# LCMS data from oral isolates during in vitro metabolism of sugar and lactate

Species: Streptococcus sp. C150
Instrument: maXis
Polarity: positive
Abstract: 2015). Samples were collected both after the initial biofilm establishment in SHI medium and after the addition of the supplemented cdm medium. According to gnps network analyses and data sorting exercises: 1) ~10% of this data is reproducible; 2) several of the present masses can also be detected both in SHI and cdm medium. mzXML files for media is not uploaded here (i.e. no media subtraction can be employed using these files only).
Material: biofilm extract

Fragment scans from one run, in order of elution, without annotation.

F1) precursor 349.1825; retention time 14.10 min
129.9907 15
135.1243 11
136.1116 13
150.1261 16
211.0298 10
234.1492 11
276.0830 13
279.9689 9
283.2351 11
291.1982 6
307.2775 12
310.2184 7
319.1395 8
323.1733 11
333.1305 12
347.1731 13
347.3289 11
349.1831 100

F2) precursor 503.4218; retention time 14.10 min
116.0468 21
173.0734 19
184.2095 15
189.1474 18
217.9285 15
226.9501 38
227.9569 21
265.9627 21
270.9729 15
298.0025 18
311.9243 17
324.8965 18
369.0138 16
369.8845 17
377.3139 15
390.3047 18
418.3451 16
425.2896 19
436.9797 17
440.0638 16
446.3064 15
460.8739 19
461.3387 100
463.3545 82
464.3609 33
465.3282 19
465.3727 25
469.1869 15
478.2877 17
480.3661 20
485.3778 17
499.1186 17
500.4325 29
500.5157 22
501.3300 32
501.4177 94

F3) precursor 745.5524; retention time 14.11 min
135.0966 13
150.1290 76
151.1276 14
158.9602 20
159.0857 12
173.1284 12
186.1133 13
189.1447 15
217.1062 14
243.9367 11
248.2137 12
255.2071 21
265.1422 16
270.9763 20
271.2270 12
319.1147 15
341.1698 16
371.2766 15
426.1068 12
436.3476 12
474.9365 30
515.9086 14
528.9865 12
573.5125 17
593.5156 13
605.8065 12
642.4205 12
659.0110 12
675.5792 17
704.3409 16
706.4128 13
713.4814 13
743.4924 14
743.6567 12
744.0134 13
745.5573 100

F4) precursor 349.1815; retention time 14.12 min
95.0460 10
135.1057 5
164.1446 12
167.9977 9
175.0294 7
184.9800 8
197.9794 7
265.9529 7
266.9794 5
278.0904 6
283.0273 5
291.1018 9
302.1566 10
308.1990 9
309.2166 6
323.1158 9
334.1409 19
336.1995 5
347.1250 7
347.1655 4
349.1823 100

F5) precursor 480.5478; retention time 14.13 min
125.0990 11
165.0911 14
169.9898 13
172.1153 24
172.1634 12
191.1561 14
193.1009 11
213.9801 13
215.1696 11
229.1987 12
239.1547 11
240.2324 76
242.2439 14
243.9396 13
256.2606 13
274.2704 13
276.8803 12
282.1240 13
297.2813 13
310.3169 13
373.2770 11
379.2490 13
400.7773 11
436.3265 12
438.0035 11
438.3867 12
440.1386 13
441.2917 15
452.4681 12
459.3795 11
477.4038 22
478.3091 14
478.3522 15
478.4279 46
478.5303 13
480.5497 100

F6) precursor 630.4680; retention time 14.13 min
150.1270 100
151.1292 13
152.1347 13
161.0874 14
172.1163 11
173.1204 14
177.1553 13
207.1390 15
226.9453 12
227.1342 15
267.1713 13
269.2410 13
281.1445 12
310.3008 12
311.3023 11
323.2554 11
339.1508 12
339.1837 11
351.2900 14
357.2022 13
394.1869 15
430.9093 12
491.0016 12
493.9474 13
497.2777 12
517.4916 12
559.2560 12
571.1887 12
571.5217 12
588.2360 14
588.4861 12
590.4453 11
598.3395 14
627.1550 12
628.5686 12
630.4688 65

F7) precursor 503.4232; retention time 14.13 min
122.0988 22
129.9873 17
156.0851 19
163.1501 23
167.9899 21
172.1216 22
184.8864 18
216.9189 33
219.2171 19
240.9462 20
242.9460 25
264.0834 20
301.1783 17
310.3011 35
318.0062 17
320.2353 17
435.3626 19
445.3690 18
460.3312 17
461.3370 53
462.3365 22
462.3900 22
463.3480 100
465.3757 19
478.9187 31
481.3686 23
482.3743 17
486.3908 18
500.4663 24
500.5151 46
501.2544 18
501.2655 17
501.3328 37
501.4076 95
501.4712 17
503.4255 83

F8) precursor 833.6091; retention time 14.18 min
135.0048 27
135.1128 10
173.0787 20
174.1276 12
175.1191 12
200.9534 11
226.9512 12
228.9527 12
232.0922 11
255.0072 13
270.9821 13
287.0023 12
304.1216 11
307.2498 12
315.0112 11
354.8992 12
367.1125 11
404.9201 10
406.9651 11
466.1959 12
468.3297 10
546.4073 12
601.0061 10
626.4951 11
640.4450 12
644.2785 11
652.5795 12
680.8568 11
765.4881 12
828.7960 11
830.4297 11
830.5854 18
831.0435 10
831.4853 11
832.0880 12
833.6102 100

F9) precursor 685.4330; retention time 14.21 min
136.1210 6
150.1264 20
151.1322 5
161.1028 6
164.1407 5
172.1166 7
172.8615 6
174.1250 5
214.1231 6
226.9438 6
233.1577 5
247.1302 7
257.9267 6
265.9597 6
267.1685 5
362.9339 6
403.2559 6
412.8480 7
418.2844 6
418.9277 6
451.3451 5
455.1881 5
478.3055 5
478.8410 6
479.2199 6
513.1958 6
547.2917 6
617.5041 7
619.5259 9
644.4302 9
660.7702 6
682.5093 9
683.5443 9
683.6212 11
683.9034 6
685.4338 100

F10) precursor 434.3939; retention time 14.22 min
135.0018 11
149.0406 7
160.0688 8
167.9944 18
184.9017 6
206.8959 6
217.0951 5
226.9486 5
227.9571 6
247.2178 7
265.9597 11
282.9574 6
298.9792 9
301.0027 6
310.2643 5
346.2062 4
366.9639 7
368.3893 5
377.2794 5
382.2164 4
390.3654 6
391.3709 5
392.3715 6
393.2871 6
393.3187 5
394.3179 4
407.3186 8
419.3189 4
422.9701 4
432.2420 5
432.3111 8
432.3651 17
432.4173 12
434.3947 100

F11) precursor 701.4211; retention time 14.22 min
134.0992 21
136.1171 21
150.1256 24
164.1407 18
189.1448 17
201.0691 21
206.0144 22
215.0706 17
226.9539 58
227.9571 18
253.1958 19
265.9597 19
297.0793 19
304.0037 18
314.1218 16
355.3268 18
359.1184 16
430.9105 43
445.3108 22
448.9341 17
463.2014 17
496.3217 16
525.8516 24
565.4467 16
635.5239 17
637.5424 16
657.3726 19
657.4695 18
659.2312 16
697.4946 16
697.5812 19
698.4202 17
699.3209 18
699.3735 24
699.5405 21
701.4296 100

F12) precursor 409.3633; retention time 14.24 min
107.9685 10
130.1599 6
135.0044 17
135.1120 8
136.1186 7
150.1295 7
178.1634 8
185.9829 6
211.0905 7
215.1084 7
216.9072 7
225.1590 8
237.1340 4
243.1974 7
259.1393 6
259.2482 6
269.1277 4
270.9713 8
274.0135 7
276.1722 7
283.2502 10
284.2642 5
285.2549 8
302.2294 5
365.2043 4
367.2381 5
381.1584 7
406.0860 5
406.3427 4
407.1656 4
407.2419 6
407.3245 12
407.4065 7
409.3649 100

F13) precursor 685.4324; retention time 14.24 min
150.1259 18
200.9758 6
204.0799 6
217.1125 6
243.9460 7
245.1971 6
246.1173 6
258.9086 6
270.9877 5
283.1647 6
287.2044 6
295.2159 6
322.1579 6
379.3267 5
388.1177 6
412.8597 5
476.2875 6
477.3392 6
480.2417 5
510.4218 6
529.9023 6
546.8071 6
549.8876 7
592.5510 6
611.4969 6
618.3667 7
619.4758 7
647.2923 6
647.4596 7
648.4556 6
676.4908 6
682.3890 6
682.4651 6
683.4323 10
683.5282 8
685.4328 100

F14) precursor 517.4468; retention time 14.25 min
135.1057 7
136.1163 7
140.1393 6
150.1274 100
151.1285 11
153.1675 6
158.9616 6
161.1330 5
167.9926 7
226.9471 6
244.9748 7
294.3138 5
314.0368 6
379.9102 5
411.3164 5
445.4658 6
450.3854 6
452.2669 6
456.1988 6
471.4008 6
473.3965 10
475.3065 6
476.2463 6
476.3468 6
477.3062 6
477.3630 6
477.4086 8
479.3380 6
489.3935 6
498.5228 6
500.3597 6
501.4866 8
514.4553 6
514.5388 5
515.4319 18
517.4525 34

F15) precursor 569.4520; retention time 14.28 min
150.1273 8
151.1374 6
155.1692 7
158.9642 9
268.2950 6
283.2844 7
294.9394 6
362.9276 17
366.1362 10
385.8551 6
391.3752 5
393.2318 6
430.9186 8
432.0847 5
464.5301 6
467.5333 6
491.2889 5
494.3285 5
503.4142 5
525.4111 7
527.4208 14
528.4237 9
529.4296 7
530.3334 5
530.4415 10
548.1067 6
551.2189 5
560.6884 7
564.8525 5
566.4571 5
566.5655 7
566.8124 5
567.3595 8
567.4807 8
567.5700 9
569.4533 100

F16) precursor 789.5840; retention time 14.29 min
150.1259 23
164.1458 10
172.1140 11
183.1819 10
201.0493 11
201.9703 10
211.1051 11
215.0881 10
226.9631 11
248.1072 11
261.9503 14
270.9737 10
275.0920 12
282.2614 14
307.1556 11
310.9166 10
311.0851 11
312.0581 12
316.9321 12
378.8969 9
447.2952 12
465.2381 10
518.4525 11
548.5914 9
633.5686 10
634.5709 10
651.8629 10
719.5976 10
740.1738 14
745.5656 9
747.6211 10
785.5340 18
787.3981 11
787.5962 14
787.7582 11
789.5853 100

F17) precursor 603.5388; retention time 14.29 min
122.0989 23
129.9902 11
130.1531 11
133.1054 12
136.1110 22
137.1139 10
150.1273 100
151.1293 22
155.1444 15
201.1610 12
275.1415 11
283.1415 10
288.2478 10
295.9894 13
332.2196 10
362.9186 11
363.2372 10
379.3387 10
398.2479 18
421.3303 14
436.8386 13
471.3451 10
518.4263 11
558.8614 10
561.2210 12
561.6642 15
562.4144 10
599.5239 10
600.4957 19
600.5540 18
601.3744 15
601.4647 16
601.5026 20
601.5502 49
601.7578 10
603.5433 72

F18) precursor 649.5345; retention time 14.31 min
119.9969 4
136.1055 5
150.1277 32
151.1319 4
152.1496 5
158.9594 5
240.1945 4
244.9684 4
247.2396 4
264.2713 4
265.2616 4
266.9537 4
310.9130 4
323.2540 16
324.2512 8
338.2355 5
347.2623 5
350.1685 6
359.2175 4
359.2465 7
425.3021 5
514.3820 6
517.4423 4
521.4202 4
576.9065 4
611.4017 4
641.7652 4
646.4537 4
646.5419 7
646.6257 5
647.1357 4
647.4497 18
647.5081 7
647.5383 8
647.6472 5
649.5377 100

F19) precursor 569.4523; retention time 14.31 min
112.0871 7
136.1094 5
150.1279 12
164.0667 5
164.9167 5
167.9953 6
173.0749 5
226.9496 5
227.9510 5
250.9555 4
269.2674 7
273.2301 5
280.3254 5
291.9765 4
301.1096 5
310.3062 5
318.0101 5
362.9222 9
399.9813 4
424.9328 5
430.9129 7
445.8400 4
452.8303 5
513.4127 5
520.5798 9
527.4246 10
528.3075 4
529.4335 4
537.4379 5
566.4659 4
566.5625 11
566.8881 4
567.4376 7
567.5648 8
567.6084 10
569.4513 100

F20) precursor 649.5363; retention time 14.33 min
122.0946 5
134.0970 5
136.1281 5
150.1276 100
151.1304 11
158.9628 5
175.1456 5
184.8992 5
190.1288 5
210.1810 6
226.9494 13
249.2373 5
257.2721 5
264.2663 5
265.9761 7
282.2748 5
296.9869 5
306.3019 6
323.2590 5
325.2701 6
327.2961 5
343.1918 5
349.2570 5
352.9003 4
359.2203 5
379.9090 5
517.9455 5
578.4665 6
583.0083 5
604.2018 4
646.4478 5
646.5320 9
647.4470 15
647.4747 14
647.5328 8
649.5373 33

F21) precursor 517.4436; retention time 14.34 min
109.1049 29
134.0164 24
151.1351 32
175.1114 29
195.9576 26
197.9630 26
205.0818 26
212.1041 34
217.1392 30
227.9573 31
243.9462 28
270.9849 54
310.3140 100
312.9837 25
315.0009 27
371.2657 26
381.3262 24
382.3101 25
448.0915 29
469.4333 29
474.3835 33
475.3666 31
475.4026 84
476.3023 41
476.3896 24
477.3012 29
477.3664 29
477.4033 62
478.3222 24
479.3370 29
480.1797 25
491.3952 26
514.2427 26
514.4521 97
515.3603 31
515.4269 76

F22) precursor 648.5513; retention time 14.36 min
130.1556 9
135.0066 7
135.0922 7
136.0840 8
147.0889 6
150.1273 100
151.1306 13
152.1351 8
164.1435 20
198.9724 8
200.9575 9
217.0777 9
275.1320 7
282.0244 7
282.2751 9
283.2624 8
285.1211 7
306.2742 6
339.2507 30
340.2446 7
347.2220 6
350.2957 7
359.2113 21
378.1462 7
417.2516 7
430.9235 7
447.8894 11
462.8765 7
628.4402 7
630.6323 6
645.4307 9
645.5023 15
646.4384 13
646.5453 8
646.6180 18
648.5568 57

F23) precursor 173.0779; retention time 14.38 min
131.9577 6
132.0789 9
135.1092 11
148.9762 6
150.9736 7
156.0804 8
158.9679 6
159.0986 9
160.1016 6
160.9690 4
173.0776 100

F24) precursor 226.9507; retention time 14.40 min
90.9772 53
115.9611 40
128.1429 64
145.9540 52
158.9615 50
160.0360 64
167.1399 100
170.0963 44
186.1106 40
198.1224 35
208.1687 23
210.1143 55
212.1299 25

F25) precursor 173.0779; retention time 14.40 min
132.9608 8
134.0945 21
135.1038 15
147.0911 11
148.9775 15
149.9799 11
158.1007 12
158.9778 9
159.0907 11
160.0939 10
160.1165 10
171.0938 11
173.0783 100

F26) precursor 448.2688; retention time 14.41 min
151.1482 10
158.9592 11
167.9933 38
169.9911 26
172.1139 8
179.9878 13
191.0682 12
191.1783 9
226.9489 41
228.9586 9
240.0575 9
240.1130 13
243.9460 31
245.1162 7
271.9880 13
282.2713 9
311.9209 10
324.9001 10
371.2230 12
377.2405 15
378.9820 11
379.9706 8
393.2119 14
403.2876 8
408.3413 12
413.2279 10
431.3236 10
445.2643 8
445.3496 11
445.4543 8
446.2837 12
446.3347 13
446.3757 16
448.2698 100

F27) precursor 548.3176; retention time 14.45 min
116.0577 9
123.1237 7
136.1084 8
150.1279 12
151.1252 7
180.9905 7
210.1902 16
219.1644 7
243.9439 12
257.0709 8
270.0578 7
272.0571 7
299.1792 35
300.1835 11
301.1758 8
303.1230 6
327.1786 16
347.9006 6
359.1989 100
360.2003 32
361.1985 48
362.2012 15
410.8366 7
412.9652 6
504.3359 21
505.3323 22
506.3375 22
507.3396 11
508.3157 7
509.3842 7
510.3575 7
545.3588 7
545.3952 13
545.5043 7
546.4977 25
548.3172 26

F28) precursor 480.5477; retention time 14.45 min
111.0278 10
116.0534 7
153.1332 9
184.1043 7
197.9489 10
216.9221 12
226.2596 11
240.2335 9
242.2829 7
244.2820 9
245.9459 6
252.8824 9
257.3023 8
270.3141 9
276.8874 9
277.1060 8
282.9139 10
285.0368 7
343.0216 7
407.4029 9
408.9308 7
435.3840 9
438.2041 10
440.1393 6
461.4855 8
477.4072 8
477.4832 6
478.3158 9
478.4377 25
478.7191 8
480.5479 100

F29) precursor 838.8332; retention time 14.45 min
119.0852 14
150.1287 22
152.1349 17
156.9618 13
158.9664 14
161.1079 17
172.1166 20
173.0762 17
217.1097 15
226.9519 100
228.9588 14
265.9630 20
270.9716 16
283.1382 13
294.9324 16
362.9073 13
368.8764 14
377.0707 14
378.8931 13
401.9342 17
430.9083 15
451.2817 14
485.9396 17
506.3658 14
566.8878 28
634.8791 57
652.5982 18
666.8104 14
681.0543 13
692.3419 14
702.8591 33
703.8560 13
718.8505 13
751.7899 14
767.6428 13
835.6398 15

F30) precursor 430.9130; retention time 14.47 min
90.9753 5
107.9623 5
122.0219 6
127.0364 6
137.1095 5
150.1212 7
158.9638 33
167.9966 6
177.0468 4
183.1144 5
218.9197 5
226.9513 100
227.8037 3
227.9539 5
228.2003 3
228.8472 3
228.9496 5
295.9379 6
296.8698 8
333.1377 3
362.9218 5
365.1397 5
390.9695 6
403.3195 4
416.3326 3
429.2346 6
429.2676 5
429.3322 4

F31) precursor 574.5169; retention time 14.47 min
100.1138 15
123.1015 14
134.9986 15
136.1080 10
150.1276 80
151.1324 13
158.9621 13
178.1103 10
189.1611 11
200.9476 10
226.9454 18
227.1433 9
265.9627 9
271.9814 11
273.2629 11
293.1746 12
296.2906 11
311.9243 9
348.3013 10
358.3152 11
373.1926 9
377.3255 10
440.2433 12
507.4227 11
516.4330 12
529.4351 10
530.4522 9
532.4608 9
533.3759 10
535.3980 9
536.3354 9
537.4105 9
544.5106 9
556.4876 9
572.5203 39
574.5253 100

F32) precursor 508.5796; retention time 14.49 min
199.1827 2
200.9533 3
204.0573 2
204.0828 2
226.2177 4
244.2260 2
254.2454 8
254.2799 2
255.2519 2
270.3137 3
270.9813 2
272.2556 3
282.2178 2
282.2770 10
283.2897 3
285.3357 2
300.2859 2
301.2936 2
310.3016 2
382.2006 2
400.1046 2
406.9529 2
435.1720 2
439.1917 2
449.9464 2
465.3796 2
467.3332 2
485.3472 2
487.3661 2
492.4495 2
498.9052 2
505.4464 2
506.4655 4
506.5740 2
508.5816 100

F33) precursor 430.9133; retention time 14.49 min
90.9826 8
100.9619 6
148.1115 7
150.1261 9
151.0713 3
158.9664 26
172.1113 6
214.2104 5
226.9512 100
227.9538 15
230.0591 6
252.1675 3
311.2920 7
317.2261 4
352.9297 6
362.2439 5
362.9253 11
365.3033 7
372.1823 6
394.7287 8
417.2306 5
428.2993 7
428.3281 6
428.3817 6
428.4311 5
429.2801 5
429.3210 11

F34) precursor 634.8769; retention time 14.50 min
135.1174 7
136.1160 6
137.1166 6
150.1274 100
151.1303 14
151.1716 6
158.9647 14
160.9689 7
164.1467 7
174.9400 6
190.9225 7
200.9533 7
226.9517 34
249.9633 8
254.0641 10
264.2701 7
310.3029 6
311.2991 12
344.2277 8
362.9241 24
400.2320 6
404.9039 6
430.9167 54
431.1129 6
431.9190 9
432.9474 6
494.5672 6
496.9823 6
498.9011 8
563.9633 6
596.4518 7
597.4741 7
630.8312 7
631.5366 8
632.5528 11
633.3079 6

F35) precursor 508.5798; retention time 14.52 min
111.1155 3
181.1320 2
194.1918 3
210.8213 3
226.2153 3
226.9524 3
243.9362 3
244.2266 2
254.2468 9
256.3029 3
272.2572 7
273.2690 3
282.2771 19
283.2754 5
284.3234 2
299.9875 3
300.2856 8
305.2707 3
310.3092 6
310.3440 3
311.9272 3
339.3429 5
367.9892 2
446.9406 3
463.3905 3
464.3531 3
467.3857 3
468.3328 3
470.3419 3
470.3851 4
478.2563 2
479.4234 2
490.4454 3
506.4627 5
506.5211 3
508.5807 100

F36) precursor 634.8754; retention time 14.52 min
135.1007 7
136.1091 8
150.1270 100
151.1328 6
158.9611 28
165.1515 6
167.9975 6
189.0540 8
216.9215 6
226.9545 35
234.0361 6
248.0533 7
296.9413 7
310.2985 7
311.2914 8
362.9267 34
363.9345 8
401.0916 8
401.9530 7
430.9172 26
431.9085 8
434.7850 8
464.9193 6
466.4396 11
497.3983 7
498.8356 6
498.8994 8
499.9137 6
517.4230 6
537.5059 6
566.8812 6
569.4404 7
596.4319 6
631.5353 9
631.6298 6
632.5530 18
